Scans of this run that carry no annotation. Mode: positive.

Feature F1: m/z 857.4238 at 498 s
111.0410 48
123.0483 30
139.1048 34
177.0858 100
183.1047 27
283.2554 29
313.2301 43
378.1940 67
423.2011 34
440.2974 27
463.3230 37
481.2684 34
483.2441 29
545.2276 59
599.2873 28
600.2924 38
745.3361 48
746.3413 46

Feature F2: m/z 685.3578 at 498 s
133.0862 42
144.9262 53
177.0883 100
177.1417 42
178.0918 38
205.0778 33
213.1563 42
223.1041 38
225.1787 37
227.1221 33
337.1510 42
341.2641 52
342.2702 53
371.2358 33
378.2017 50
399.1741 37
450.2780 38
682.5029 35

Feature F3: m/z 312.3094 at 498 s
105.0331 100
109.0985 31
149.0586 56
158.9610 38
245.0756 31
280.8480 29
295.1151 29

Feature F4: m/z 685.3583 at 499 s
105.0319 42
137.0981 21
177.0883 100
178.0944 25
208.9538 18
227.1299 21
288.9148 18
341.2627 34
342.2728 26
345.1230 27
345.1525 18
365.1305 30
378.1992 42
379.2017 22
386.6774 18
450.8688 18
645.2594 18
682.4401 26

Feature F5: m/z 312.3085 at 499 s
109.0943 48
111.0446 41
149.0583 100
150.0642 43
162.0962 34
163.9111 36
189.1208 43
268.2709 39
275.2585 41
281.0579 48
293.0490 45

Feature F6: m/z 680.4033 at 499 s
105.0314 10
106.0338 5
111.0419 7
123.0422 5
129.0565 7
177.0882 56
178.0916 8
337.1020 45
338.1059 12
341.2654 31
342.2640 13
365.1332 100
366.1368 27
367.1395 8
377.1939 22
378.1977 7
541.3680 11
663.4076 18

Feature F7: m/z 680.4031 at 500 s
105.0316 9
111.0446 4
177.0892 61
178.0930 12
269.2055 5
337.1026 54
338.1052 8
341.2666 35
342.2673 10
365.1335 100
366.1356 17
367.1390 7
377.1935 32
378.1922 9
541.3690 10
542.3775 4
663.4080 13
664.4163 4

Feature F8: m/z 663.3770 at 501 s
105.0323 15
177.0892 100
178.0946 15
245.1368 7
337.1050 8
341.2649 79
342.2690 15
365.1310 15
369.2265 12
377.1937 69
378.1962 21
387.2287 10
541.3710 14
542.3735 17
543.3819 7
625.4672 8
626.4828 11
643.4778 7

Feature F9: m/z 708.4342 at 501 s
127.1094 3
143.0700 3
177.0877 6
220.8409 3
227.2089 3
237.0959 3
246.1162 3
247.1278 3
313.1531 3
365.1341 100
366.1383 36
367.1440 13
423.8294 3
430.2675 3
447.1151 3
511.2964 3
690.8541 3
705.4592 4

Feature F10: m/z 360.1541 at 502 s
103.0725 4
105.0314 29
106.0350 10
160.9850 3
163.0732 100
164.0751 14
165.0792 2
217.9873 3
223.1456 3
236.9857 3
255.1969 3
326.3024 3
341.2652 3
343.1517 19
344.1522 3
345.1549 4
345.2522 3

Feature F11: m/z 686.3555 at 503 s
111.0396 54
113.0459 48
149.1279 46
167.1134 48
173.1293 43
177.0894 70
178.0876 100
186.1252 54
209.0199 43
227.1220 43
244.9510 52
336.1878 50
366.1313 46
429.2437 85
429.2784 43
477.2965 48
514.0920 46
544.3951 43

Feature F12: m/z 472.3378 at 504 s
131.0737 9
151.1476 9
153.0512 28
171.0635 100
172.0672 12
175.0207 10
188.1243 10
233.9148 9
261.2512 10
282.2762 16
283.1878 14
310.8671 10
337.0745 8
337.8451 10
428.4675 10
429.0891 10
431.1095 8
459.2921 9

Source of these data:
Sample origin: Homo sapiens
MS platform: maXis
Preparation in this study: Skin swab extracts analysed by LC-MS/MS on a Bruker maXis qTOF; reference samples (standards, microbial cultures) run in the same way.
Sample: material: skin swab
Project: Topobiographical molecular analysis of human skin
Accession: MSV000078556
